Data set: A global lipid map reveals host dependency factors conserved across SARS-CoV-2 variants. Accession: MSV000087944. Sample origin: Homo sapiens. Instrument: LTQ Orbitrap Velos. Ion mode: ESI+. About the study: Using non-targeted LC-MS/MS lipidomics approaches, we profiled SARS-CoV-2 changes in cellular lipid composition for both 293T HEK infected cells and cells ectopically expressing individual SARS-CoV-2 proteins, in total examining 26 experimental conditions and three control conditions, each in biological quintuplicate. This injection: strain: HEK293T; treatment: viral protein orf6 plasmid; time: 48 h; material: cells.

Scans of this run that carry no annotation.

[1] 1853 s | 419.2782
x=401.305 y=132
x=400.464 y=115
x=390.415 y=35
x=389.467 y=42
x=377.405 y=75
x=361.383 y=45
x=359.231 y=83
x=351.109 y=57
x=337.205 y=137
x=336.314 y=160
x=315.340 y=36
x=313.322 y=29
x=301.266 y=37
x=293.183 y=88
x=289.274 y=46
x=275.231 y=170
x=268.953 y=999
x=265.225 y=31
x=261.111 y=40
x=255.048 y=809
x=149.001 y=103
x=127.164 y=78

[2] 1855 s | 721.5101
x=704.786 y=679
x=703.716 y=842
x=702.715 y=368
x=678.283 y=300
x=663.422 y=747
x=661.412 y=773
x=653.198 y=408
x=647.633 y=300
x=639.341 y=857
x=636.689 y=279
x=601.578 y=566
x=589.362 y=619
x=570.948 y=512
x=557.036 y=475
x=548.749 y=292
x=484.530 y=320
x=465.455 y=288
x=431.465 y=279
x=397.252 y=999
x=366.396 y=421
x=364.428 y=626
x=184.027 y=620

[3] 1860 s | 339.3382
x=322.312 y=430
x=321.313 y=484
x=304.267 y=224
x=303.294 y=111
x=283.273 y=22
x=279.246 y=24
x=268.257 y=23
x=240.247 y=45
x=156.149 y=25
x=128.110 y=43
x=114.011 y=278
x=97.115 y=21
x=88.122 y=37
x=84.079 y=999

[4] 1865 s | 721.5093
x=704.621 y=174
x=703.708 y=461
x=702.682 y=301
x=676.984 y=118
x=663.558 y=592
x=662.725 y=227
x=661.423 y=591
x=653.132 y=336
x=639.404 y=999
x=636.500 y=147
x=615.351 y=162
x=597.651 y=165
x=581.163 y=254
x=571.297 y=200
x=561.605 y=121
x=493.215 y=193
x=443.086 y=304
x=437.465 y=140
x=397.390 y=489
x=366.370 y=210
x=340.315 y=125
x=184.067 y=254

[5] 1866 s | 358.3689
x=340.420 y=999
x=338.364 y=40
x=321.273 y=35
x=315.392 y=46
x=311.182 y=21
x=273.223 y=43
x=268.179 y=27
x=203.103 y=69
x=106.146 y=70

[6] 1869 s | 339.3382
x=322.326 y=537
x=321.381 y=509
x=304.324 y=280
x=303.316 y=193
x=290.341 y=23
x=268.302 y=23
x=227.250 y=31
x=212.222 y=22
x=207.257 y=27
x=198.252 y=26
x=185.177 y=20
x=170.164 y=22
x=156.082 y=24
x=128.140 y=45
x=114.151 y=371
x=109.100 y=26
x=97.123 y=26
x=88.109 y=40
x=84.033 y=999

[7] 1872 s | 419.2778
x=400.422 y=64
x=383.242 y=42
x=377.334 y=50
x=360.981 y=87
x=359.092 y=130
x=351.217 y=52
x=337.257 y=216
x=336.372 y=107
x=335.708 y=26
x=334.146 y=31
x=329.287 y=40
x=301.355 y=42
x=293.266 y=62
x=275.224 y=67
x=269.001 y=999
x=263.279 y=32
x=261.192 y=25
x=254.912 y=703
x=187.031 y=83
x=149.039 y=35
x=141.152 y=30
x=127.138 y=84

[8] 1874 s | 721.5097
x=703.704 y=387
x=702.872 y=465
x=686.764 y=538
x=677.234 y=455
x=663.659 y=628
x=661.665 y=885
x=660.766 y=360
x=653.078 y=824
x=638.912 y=819
x=636.032 y=614
x=623.573 y=412
x=597.495 y=430
x=581.332 y=700
x=571.666 y=352
x=547.381 y=514
x=494.435 y=427
x=437.180 y=462
x=397.339 y=999
x=366.367 y=901
x=338.330 y=452
x=309.102 y=352
x=184.142 y=561

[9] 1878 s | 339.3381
x=322.357 y=426
x=321.365 y=496
x=304.320 y=225
x=303.346 y=145
x=283.353 y=42
x=278.853 y=38
x=270.302 y=44
x=268.334 y=36
x=265.232 y=20
x=255.320 y=31
x=240.241 y=43
x=153.179 y=21
x=121.118 y=21
x=114.092 y=246
x=111.122 y=42
x=84.075 y=999

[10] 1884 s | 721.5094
x=703.676 y=606
x=702.772 y=390
x=663.494 y=999
x=662.859 y=423
x=661.844 y=274
x=661.241 y=506
x=653.415 y=781
x=639.479 y=771
x=638.772 y=477
x=618.480 y=199
x=597.822 y=276
x=581.345 y=557
x=578.172 y=197
x=577.217 y=313
x=571.186 y=402
x=557.032 y=249
x=535.030 y=213
x=439.284 y=204
x=437.473 y=420
x=397.313 y=183
x=366.442 y=194
x=184.015 y=261

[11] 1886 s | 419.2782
x=402.305 y=47
x=401.445 y=25
x=400.438 y=46
x=359.245 y=165
x=350.931 y=80
x=337.209 y=104
x=301.285 y=21
x=293.212 y=66
x=291.299 y=31
x=279.002 y=40
x=274.897 y=114
x=269.814 y=30
x=268.952 y=999
x=254.979 y=641
x=254.084 y=33
x=187.041 y=37
x=149.000 y=80
x=127.057 y=97
x=123.039 y=27

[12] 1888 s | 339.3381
x=322.297 y=435
x=321.363 y=401
x=304.299 y=214
x=283.247 y=25
x=282.121 y=22
x=279.097 y=23
x=269.314 y=25
x=268.284 y=27
x=266.283 y=154
x=265.332 y=21
x=255.313 y=23
x=240.283 y=94
x=226.288 y=57
x=198.132 y=26
x=177.215 y=32
x=149.129 y=23
x=114.119 y=310
x=112.071 y=25
x=109.062 y=29
x=108.053 y=29
x=95.121 y=22
x=84.018 y=999

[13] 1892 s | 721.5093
x=703.318 y=431
x=663.522 y=603
x=661.391 y=999
x=653.347 y=384
x=639.198 y=447
x=635.621 y=346
x=633.670 y=180
x=623.485 y=197
x=601.646 y=186
x=595.263 y=411
x=581.618 y=314
x=580.850 y=183
x=557.104 y=170
x=523.239 y=208
x=469.355 y=167
x=465.408 y=251
x=417.443 y=179
x=397.395 y=517
x=387.314 y=174
x=366.095 y=307
x=353.394 y=245
x=184.003 y=379

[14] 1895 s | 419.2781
x=401.384 y=141
x=375.985 y=20
x=375.175 y=34
x=361.109 y=57
x=359.388 y=58
x=351.715 y=20
x=350.998 y=97
x=341.351 y=21
x=337.221 y=223
x=336.385 y=42
x=331.377 y=25
x=301.284 y=38
x=293.098 y=37
x=284.331 y=21
x=275.133 y=137
x=269.003 y=999
x=254.962 y=758
x=149.166 y=43
x=127.103 y=63

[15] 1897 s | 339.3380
x=322.401 y=506
x=321.345 y=404
x=304.337 y=221
x=303.362 y=106
x=283.272 y=31
x=279.252 y=27
x=266.284 y=122
x=255.261 y=29
x=227.191 y=25
x=226.228 y=47
x=212.143 y=21
x=198.175 y=25
x=185.162 y=21
x=181.127 y=21
x=135.137 y=28
x=128.168 y=23
x=123.120 y=21
x=114.066 y=263
x=112.115 y=23
x=84.078 y=999

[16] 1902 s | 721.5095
x=704.515 y=498
x=703.719 y=553
x=702.708 y=329
x=685.654 y=195
x=663.513 y=685
x=653.109 y=457
x=651.362 y=203
x=639.274 y=999
x=636.708 y=329
x=597.480 y=282
x=581.552 y=302
x=578.930 y=303
x=577.682 y=199
x=576.625 y=295
x=571.264 y=434
x=563.424 y=191
x=561.731 y=282
x=520.336 y=361
x=489.430 y=345
x=479.177 y=190
x=437.424 y=253
x=397.295 y=518

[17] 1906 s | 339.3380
x=322.291 y=458
x=321.345 y=463
x=304.318 y=241
x=303.270 y=145
x=297.266 y=25
x=269.334 y=35
x=267.185 y=22
x=266.317 y=146
x=257.003 y=21
x=247.268 y=24
x=199.158 y=21
x=163.125 y=33
x=149.119 y=21
x=137.148 y=24
x=128.041 y=46
x=125.059 y=26
x=114.140 y=285
x=112.123 y=25
x=111.037 y=32
x=108.041 y=24
x=88.104 y=31
x=84.075 y=999

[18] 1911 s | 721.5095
x=704.609 y=250
x=703.739 y=763
x=702.682 y=511
x=677.442 y=237
x=663.522 y=805
x=661.587 y=444
x=653.306 y=446
x=639.315 y=999
x=635.517 y=183
x=605.422 y=373
x=597.563 y=235
x=595.269 y=471
x=584.888 y=349
x=581.478 y=227
x=578.820 y=139
x=571.072 y=298
x=465.419 y=272
x=437.208 y=208
x=397.391 y=526
x=380.270 y=154
x=361.265 y=135
x=184.061 y=219

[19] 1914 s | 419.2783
x=402.373 y=48
x=401.421 y=41
x=361.322 y=33
x=359.261 y=67
x=351.925 y=25
x=351.009 y=137
x=345.298 y=22
x=337.719 y=30
x=336.956 y=225
x=334.071 y=20
x=326.760 y=21
x=303.229 y=35
x=301.331 y=25
x=293.134 y=81
x=275.237 y=88
x=268.981 y=999
x=254.980 y=708
x=244.956 y=32
x=187.054 y=71
x=149.113 y=92
x=127.149 y=113
x=85.089 y=25

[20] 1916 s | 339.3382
x=322.329 y=473
x=321.307 y=525
x=304.928 y=27
x=304.310 y=300
x=303.322 y=164
x=270.320 y=23
x=268.310 y=48
x=266.269 y=122
x=255.246 y=29
x=240.298 y=56
x=184.219 y=27
x=164.200 y=21
x=114.083 y=266
x=88.121 y=37
x=84.055 y=999
x=79.112 y=27

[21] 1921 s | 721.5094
x=703.684 y=363
x=663.573 y=975
x=661.393 y=736
x=652.931 y=507
x=639.251 y=999
x=633.351 y=228
x=605.306 y=313
x=597.581 y=504
x=595.271 y=273
x=585.362 y=348
x=579.545 y=198
x=577.385 y=255
x=571.956 y=200
x=571.179 y=371
x=471.413 y=192
x=455.171 y=264
x=437.176 y=255
x=415.091 y=213
x=397.357 y=617
x=381.267 y=201
x=353.332 y=224
x=184.058 y=583

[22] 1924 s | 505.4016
x=496.954 y=112
x=488.436 y=674
x=487.581 y=966
x=486.865 y=194
x=469.453 y=200
x=447.303 y=389
x=445.355 y=421
x=438.310 y=250
x=437.257 y=999
x=431.479 y=219
x=424.316 y=289
x=423.143 y=931
x=421.008 y=142
x=420.165 y=114
x=417.271 y=190
x=391.197 y=121
x=385.329 y=246
x=361.303 y=120
x=280.293 y=130
x=255.013 y=266
x=253.123 y=125
x=137.121 y=122

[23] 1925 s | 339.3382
x=322.306 y=474
x=321.325 y=380
x=304.340 y=250
x=303.340 y=149
x=283.286 y=21
x=248.314 y=21
x=240.269 y=51
x=238.292 y=22
x=227.289 y=28
x=223.042 y=26
x=195.176 y=22
x=149.189 y=25
x=135.164 y=28
x=128.016 y=26
x=114.069 y=262
x=112.039 y=22
x=111.120 y=23
x=84.055 y=999

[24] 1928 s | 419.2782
x=401.477 y=111
x=400.364 y=33
x=375.212 y=45
x=361.326 y=41
x=359.419 y=73
x=350.968 y=139
x=347.328 y=27
x=337.269 y=187
x=329.024 y=24
x=304.225 y=24
x=303.171 y=26
x=301.257 y=52
x=293.192 y=29
x=278.971 y=33
x=277.124 y=24
x=275.154 y=90
x=268.991 y=999
x=260.219 y=25
x=255.054 y=896
x=254.147 y=27
x=149.125 y=73
x=127.130 y=113

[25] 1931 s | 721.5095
x=704.331 y=191
x=703.505 y=841
x=663.534 y=322
x=661.692 y=217
x=653.085 y=666
x=639.177 y=999
x=636.306 y=512
x=605.539 y=180
x=597.622 y=369
x=595.226 y=273
x=591.154 y=174
x=580.664 y=316
x=575.636 y=173
x=571.266 y=335
x=556.277 y=215
x=438.126 y=204
x=437.275 y=200
x=397.244 y=557
x=353.417 y=219
x=292.268 y=230
x=185.076 y=159
x=184.189 y=511

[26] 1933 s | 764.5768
x=746.648 y=999
x=745.666 y=358
x=721.743 y=65
x=720.530 y=59
x=706.484 y=107
x=704.441 y=82
x=696.069 y=255
x=682.990 y=140
x=682.102 y=178
x=681.074 y=80
x=678.987 y=58
x=663.662 y=107
x=652.635 y=57
x=640.802 y=64
x=624.667 y=81
x=619.136 y=68
x=615.079 y=103
x=596.913 y=55
x=590.704 y=65
x=580.264 y=60
x=556.393 y=52
x=469.505 y=55

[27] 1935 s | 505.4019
x=488.346 y=227
x=487.463 y=877
x=469.493 y=293
x=467.250 y=120
x=461.305 y=227
x=459.345 y=156
x=447.261 y=264
x=446.439 y=370
x=438.002 y=159
x=437.143 y=999
x=423.040 y=974
x=421.974 y=220
x=421.004 y=163
x=420.064 y=153
x=389.273 y=255
x=382.173 y=116
x=379.338 y=213
x=369.115 y=162
x=365.027 y=279
x=354.900 y=197
x=341.056 y=132
x=253.055 y=525

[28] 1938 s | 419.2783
x=401.400 y=171
x=363.051 y=67
x=361.214 y=82
x=359.274 y=68
x=351.075 y=108
x=337.207 y=210
x=307.257 y=30
x=301.233 y=37
x=293.245 y=82
x=291.340 y=26
x=275.025 y=101
x=268.979 y=999
x=268.121 y=72
x=265.214 y=31
x=254.934 y=649
x=253.840 y=36
x=187.068 y=38
x=149.070 y=34
x=127.066 y=77

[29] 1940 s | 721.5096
x=703.820 y=736
x=702.610 y=173
x=663.480 y=681
x=653.170 y=713
x=647.819 y=144
x=639.903 y=352
x=639.078 y=999
x=636.434 y=191
x=601.532 y=270
x=598.440 y=162
x=581.349 y=249
x=577.798 y=327
x=577.043 y=248
x=571.208 y=532
x=557.330 y=166
x=443.105 y=169
x=437.238 y=173
x=397.316 y=326
x=387.411 y=163
x=365.422 y=195
x=364.370 y=287
x=184.048 y=213

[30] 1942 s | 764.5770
x=747.572 y=56
x=746.701 y=999
x=745.659 y=176
x=729.550 y=82
x=706.551 y=127
x=705.625 y=77
x=704.240 y=212
x=696.466 y=127
x=690.507 y=129
x=683.012 y=91
x=682.113 y=294
x=679.420 y=85
x=664.634 y=74
x=647.357 y=61
x=633.300 y=61
x=628.336 y=75
x=625.373 y=69
x=624.501 y=99
x=623.615 y=81
x=614.293 y=60
x=597.347 y=56
x=497.377 y=97

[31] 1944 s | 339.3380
x=322.359 y=475
x=321.365 y=483
x=304.367 y=253
x=279.157 y=25
x=265.320 y=46
x=257.130 y=26
x=255.297 y=24
x=241.301 y=22
x=199.235 y=22
x=167.129 y=20
x=149.159 y=35
x=128.043 y=45
x=88.037 y=26
x=84.076 y=999

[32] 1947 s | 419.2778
x=401.360 y=162
x=383.357 y=38
x=361.283 y=116
x=359.203 y=52
x=351.080 y=72
x=348.195 y=21
x=345.297 y=22
x=337.084 y=276
x=303.189 y=35
x=301.339 y=26
x=293.288 y=37
x=275.214 y=125
x=268.977 y=999
x=254.945 y=797
x=245.131 y=23
x=187.125 y=31
x=149.068 y=68
x=127.166 y=84
x=85.066 y=26

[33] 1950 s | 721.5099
x=704.639 y=133
x=703.127 y=220
x=685.587 y=232
x=678.045 y=153
x=663.684 y=352
x=660.731 y=172
x=653.107 y=253
x=639.118 y=999
x=637.140 y=171
x=636.318 y=232
x=603.064 y=301
x=597.531 y=206
x=585.362 y=251
x=581.394 y=173
x=580.446 y=149
x=571.174 y=356
x=557.211 y=277
x=483.271 y=180
x=465.330 y=233
x=451.314 y=231
x=364.301 y=192
x=184.018 y=328

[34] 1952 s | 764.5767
x=747.845 y=71
x=746.552 y=999
x=745.530 y=346
x=718.727 y=83
x=706.222 y=110
x=703.782 y=108
x=695.877 y=238
x=690.732 y=156
x=682.253 y=263
x=666.758 y=94
x=663.521 y=93
x=647.409 y=117
x=640.675 y=75
x=628.075 y=70
x=623.675 y=138
x=619.419 y=104
x=614.989 y=69
x=614.209 y=191
x=600.385 y=67
x=519.275 y=79
x=479.180 y=112
x=184.185 y=88

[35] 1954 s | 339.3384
x=322.322 y=606
x=321.299 y=511
x=304.323 y=312
x=303.248 y=180
x=270.263 y=40
x=268.275 y=24
x=267.236 y=29
x=266.292 y=122
x=255.279 y=36
x=254.093 y=35
x=240.267 y=40
x=226.275 y=35
x=212.203 y=36
x=209.147 y=27
x=198.235 y=45
x=163.214 y=24
x=128.085 y=29
x=123.085 y=29
x=114.036 y=290
x=112.086 y=35
x=111.140 y=32
x=84.057 y=999

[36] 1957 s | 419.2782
x=402.194 y=25
x=401.380 y=44
x=375.255 y=22
x=373.302 y=20
x=363.210 y=42
x=361.225 y=67
x=360.235 y=33
x=359.113 y=100
x=350.963 y=70
x=349.124 y=21
x=337.228 y=128
x=334.279 y=30
x=301.278 y=32
x=293.181 y=55
x=275.199 y=112
x=268.942 y=999
x=261.141 y=30
x=254.914 y=878
x=244.958 y=27
x=195.022 y=22
x=187.031 y=29
x=148.976 y=104

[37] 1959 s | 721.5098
x=704.700 y=148
x=703.792 y=232
x=703.114 y=431
x=663.587 y=704
x=662.036 y=196
x=661.417 y=392
x=653.178 y=380
x=639.370 y=999
x=623.284 y=204
x=595.651 y=179
x=582.067 y=163
x=581.433 y=142
x=579.328 y=164
x=571.293 y=155
x=545.453 y=191
x=535.451 y=156
x=494.969 y=182
x=397.970 y=136
x=397.312 y=470
x=365.368 y=153
x=364.370 y=179
x=184.050 y=312

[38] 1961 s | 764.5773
x=747.427 y=158
x=746.635 y=999
x=745.681 y=292
x=724.014 y=115
x=720.561 y=84
x=719.088 y=110
x=706.308 y=200
x=705.579 y=107
x=704.677 y=265
x=704.076 y=172
x=696.552 y=294
x=683.253 y=240
x=682.351 y=337
x=680.187 y=111
x=663.487 y=227
x=617.962 y=92
x=601.196 y=136
x=600.193 y=166
x=594.370 y=112
x=521.521 y=209
x=509.564 y=131
x=184.203 y=89

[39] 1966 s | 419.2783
x=402.656 y=51
x=401.257 y=232
x=361.263 y=65
x=359.197 y=57
x=351.097 y=67
x=337.258 y=298
x=301.202 y=29
x=299.202 y=62
x=293.127 y=64
x=283.028 y=20
x=279.065 y=30
x=275.202 y=98
x=269.004 y=999
x=254.977 y=947
x=245.115 y=31
x=207.065 y=21
x=186.932 y=46
x=149.181 y=59
x=127.144 y=69
x=123.032 y=24

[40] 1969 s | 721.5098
x=703.544 y=415
x=677.608 y=260
x=663.510 y=424
x=662.627 y=245
x=661.547 y=264
x=653.072 y=789
x=639.692 y=381
x=639.059 y=999
x=636.520 y=266
x=631.689 y=278
x=581.336 y=447
x=577.329 y=275
x=571.573 y=432
x=563.563 y=234
x=557.223 y=453
x=489.079 y=275
x=437.056 y=276
x=397.313 y=525
x=385.113 y=293
x=339.258 y=345
x=260.040 y=314
x=184.143 y=401

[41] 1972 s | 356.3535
x=356.348 y=999
x=339.214 y=90
x=311.315 y=75
x=297.752 y=14
x=296.172 y=49
x=285.307 y=49
x=274.134 y=160
x=227.060 y=20
x=216.197 y=14
x=185.079 y=61
x=160.944 y=27
x=157.119 y=22
x=110.100 y=35
x=106.014 y=104
x=88.077 y=58

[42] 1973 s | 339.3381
x=322.371 y=577
x=321.352 y=551
x=304.375 y=349
x=303.360 y=187
x=279.264 y=30
x=269.336 y=38
x=265.321 y=27
x=257.153 y=22
x=212.215 y=30
x=198.250 y=36
x=171.158 y=23
x=170.128 y=22
x=142.120 y=22
x=135.179 y=31
x=114.147 y=253
x=112.118 y=27
x=111.080 y=21
x=84.055 y=999

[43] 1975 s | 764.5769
x=747.585 y=159
x=746.658 y=999
x=745.672 y=237
x=730.765 y=74
x=722.736 y=43
x=721.652 y=95
x=706.758 y=47
x=705.593 y=159
x=704.643 y=74
x=703.549 y=86
x=696.801 y=237
x=683.679 y=45
x=682.385 y=133
x=679.348 y=66
x=663.554 y=108
x=652.592 y=50
x=623.509 y=182
x=614.800 y=62
x=613.787 y=79
x=597.454 y=49
x=512.041 y=41
x=476.864 y=50

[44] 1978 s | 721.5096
x=721.509 y=999
x=704.966 y=42
x=703.552 y=84
x=702.644 y=101
x=665.269 y=45
x=663.479 y=58
x=660.960 y=46
x=654.161 y=67
x=653.254 y=166
x=639.898 y=64
x=639.201 y=194
x=636.324 y=81
x=605.279 y=88
x=597.704 y=76
x=579.200 y=42
x=571.106 y=107
x=557.281 y=72
x=547.434 y=54
x=533.507 y=76
x=437.177 y=73
x=397.326 y=144
x=353.377 y=48

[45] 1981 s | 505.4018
x=496.964 y=159
x=488.532 y=688
x=487.493 y=773
x=475.482 y=129
x=447.338 y=596
x=445.327 y=521
x=437.167 y=999
x=424.157 y=109
x=423.039 y=576
x=420.438 y=165
x=392.777 y=103
x=389.163 y=147
x=378.899 y=97
x=368.915 y=126
x=355.035 y=270
x=349.780 y=92
x=342.170 y=111
x=341.122 y=193
x=307.290 y=101
x=255.054 y=135
x=253.034 y=154
x=251.233 y=155

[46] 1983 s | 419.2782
x=408.106 y=20
x=402.352 y=21
x=361.211 y=108
x=359.240 y=87
x=351.107 y=78
x=337.099 y=152
x=331.330 y=27
x=301.263 y=53
x=293.306 y=50
x=282.975 y=24
x=275.194 y=63
x=268.981 y=999
x=263.291 y=31
x=254.981 y=767
x=253.719 y=26
x=251.069 y=23
x=244.966 y=23
x=211.185 y=22
x=187.052 y=28
x=148.986 y=55
x=147.191 y=21
x=127.125 y=71

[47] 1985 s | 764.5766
x=746.783 y=999
x=745.705 y=92
x=720.798 y=82
x=706.696 y=85
x=705.665 y=95
x=704.645 y=271
x=701.463 y=79
x=697.118 y=250
x=696.190 y=152
x=683.019 y=56
x=682.185 y=400
x=679.482 y=76
x=663.535 y=241
x=638.275 y=56
x=623.979 y=147
x=615.177 y=154
x=614.226 y=149
x=595.428 y=141
x=552.450 y=73
x=532.772 y=129
x=507.550 y=81
x=289.159 y=63

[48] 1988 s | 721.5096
x=703.645 y=663
x=675.763 y=160
x=663.586 y=244
x=661.484 y=573
x=658.457 y=180
x=652.997 y=508
x=639.323 y=999
x=636.339 y=405
x=597.442 y=343
x=579.413 y=189
x=577.695 y=169
x=571.283 y=420
x=557.348 y=258
x=505.506 y=236
x=479.549 y=166
x=461.497 y=166
x=447.348 y=161
x=397.330 y=598
x=375.243 y=167
x=364.359 y=172
x=269.196 y=272
x=184.119 y=263

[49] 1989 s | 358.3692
x=299.860 y=262
x=295.858 y=677
x=282.263 y=312
x=273.260 y=84
x=270.208 y=147
x=248.259 y=509
x=218.009 y=190
x=213.016 y=277
x=197.011 y=108
x=160.000 y=138
x=145.164 y=999
x=106.092 y=862
x=88.105 y=121

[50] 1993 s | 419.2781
x=401.372 y=90
x=363.121 y=44
x=361.223 y=54
x=359.248 y=35
x=351.043 y=92
x=350.330 y=32
x=337.169 y=109
x=301.268 y=38
x=293.180 y=42
x=275.156 y=96
x=270.011 y=30
x=268.974 y=999
x=268.079 y=24
x=254.970 y=571
x=254.215 y=29
x=187.014 y=68
x=149.014 y=71
x=127.141 y=57

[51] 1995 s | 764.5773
x=747.454 y=226
x=746.673 y=979
x=745.748 y=999
x=735.848 y=163
x=707.840 y=132
x=706.488 y=163
x=704.550 y=145
x=696.906 y=158
x=696.138 y=99
x=683.156 y=235
x=682.186 y=618
x=679.479 y=167
x=664.229 y=111
x=663.149 y=332
x=651.560 y=81
x=628.896 y=79
x=623.616 y=106
x=614.999 y=128
x=607.574 y=118
x=467.206 y=86
x=425.272 y=83
x=351.430 y=83

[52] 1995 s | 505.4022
x=497.025 y=105
x=488.481 y=650
x=487.577 y=292
x=486.441 y=228
x=461.563 y=101
x=459.351 y=113
x=447.404 y=496
x=446.355 y=346
x=445.460 y=404
x=444.843 y=219
x=438.055 y=149
x=437.162 y=356
x=436.396 y=118
x=424.292 y=95
x=423.139 y=999
x=420.078 y=209
x=380.268 y=103
x=359.934 y=90
x=355.392 y=186
x=341.149 y=183
x=254.980 y=324
x=252.293 y=151

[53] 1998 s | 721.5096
x=703.673 y=863
x=702.880 y=304
x=685.505 y=176
x=663.340 y=801
x=661.190 y=475
x=660.498 y=176
x=653.268 y=622
x=647.753 y=308
x=639.838 y=197
x=639.219 y=999
x=638.070 y=218
x=636.364 y=241
x=626.281 y=288
x=585.163 y=177
x=581.020 y=401
x=571.005 y=430
x=570.221 y=251
x=563.651 y=219
x=557.115 y=366
x=481.683 y=175
x=437.175 y=739
x=397.270 y=244

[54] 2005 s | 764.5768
x=747.538 y=113
x=746.620 y=999
x=745.618 y=333
x=728.671 y=112
x=722.883 y=210
x=707.443 y=104
x=706.629 y=152
x=703.509 y=147
x=696.338 y=221
x=695.487 y=118
x=687.509 y=208
x=683.023 y=233
x=682.289 y=691
x=664.707 y=101
x=663.717 y=138
x=663.078 y=131
x=636.637 y=272
x=626.363 y=132
x=614.966 y=270
x=614.001 y=187
x=479.363 y=121
x=335.209 y=126

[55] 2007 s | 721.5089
x=704.589 y=127
x=703.807 y=317
x=702.821 y=435
x=677.779 y=111
x=675.545 y=140
x=663.493 y=374
x=661.365 y=216
x=653.226 y=326
x=647.774 y=166
x=639.248 y=999
x=637.012 y=140
x=608.665 y=125
x=597.612 y=197
x=595.350 y=375
x=577.365 y=153
x=571.245 y=193
x=545.344 y=125
x=495.034 y=139
x=397.295 y=370
x=372.281 y=122
x=340.363 y=154
x=184.086 y=232

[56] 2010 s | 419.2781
x=411.352 y=24
x=401.388 y=88
x=400.660 y=20
x=361.324 y=55
x=359.184 y=94
x=351.051 y=50
x=337.077 y=202
x=334.312 y=31
x=331.398 y=43
x=301.288 y=32
x=293.231 y=30
x=275.092 y=126
x=270.103 y=25
x=268.987 y=999
x=267.309 y=29
x=260.246 y=23
x=255.019 y=624
x=254.119 y=38
x=187.133 y=50
x=148.989 y=66
x=127.132 y=66
x=95.071 y=20

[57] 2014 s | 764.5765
x=747.561 y=435
x=746.532 y=999
x=745.511 y=269
x=728.490 y=228
x=723.347 y=101
x=706.529 y=161
x=696.574 y=289
x=682.757 y=337
x=681.424 y=138
x=663.423 y=307
x=646.674 y=95
x=638.262 y=123
x=623.800 y=250
x=621.351 y=124
x=605.631 y=78
x=596.374 y=78
x=570.807 y=93
x=534.755 y=108
x=508.484 y=84
x=497.545 y=72
x=489.392 y=78
x=331.165 y=94

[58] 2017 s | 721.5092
x=703.810 y=606
x=702.780 y=223
x=664.366 y=132
x=663.585 y=462
x=661.613 y=214
x=660.987 y=246
x=653.155 y=209
x=639.092 y=999
x=636.817 y=155
x=595.237 y=125
x=581.426 y=125
x=579.151 y=147
x=571.354 y=241
x=565.498 y=123
x=561.505 y=122
x=540.753 y=229
x=521.442 y=141
x=397.397 y=230
x=364.405 y=240
x=347.403 y=139
x=295.280 y=129
x=184.020 y=316

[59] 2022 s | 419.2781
x=402.274 y=21
x=401.332 y=159
x=400.335 y=35
x=361.113 y=25
x=359.116 y=62
x=356.234 y=21
x=351.182 y=138
x=349.349 y=25
x=337.295 y=158
x=297.234 y=35
x=293.278 y=39
x=275.184 y=71
x=268.975 y=999
x=254.940 y=798
x=253.158 y=23
x=149.046 y=79
x=127.126 y=69

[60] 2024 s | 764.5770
x=764.584 y=722
x=746.582 y=999
x=745.782 y=240
x=721.567 y=151
x=706.713 y=104
x=705.692 y=129
x=704.657 y=96
x=703.497 y=77
x=696.670 y=147
x=695.552 y=69
x=682.528 y=178
x=681.838 y=276
x=663.508 y=261
x=646.388 y=82
x=636.168 y=107
x=635.262 y=84
x=629.014 y=57
x=627.878 y=93
x=623.717 y=153
x=621.287 y=56
x=600.677 y=66
x=273.778 y=60
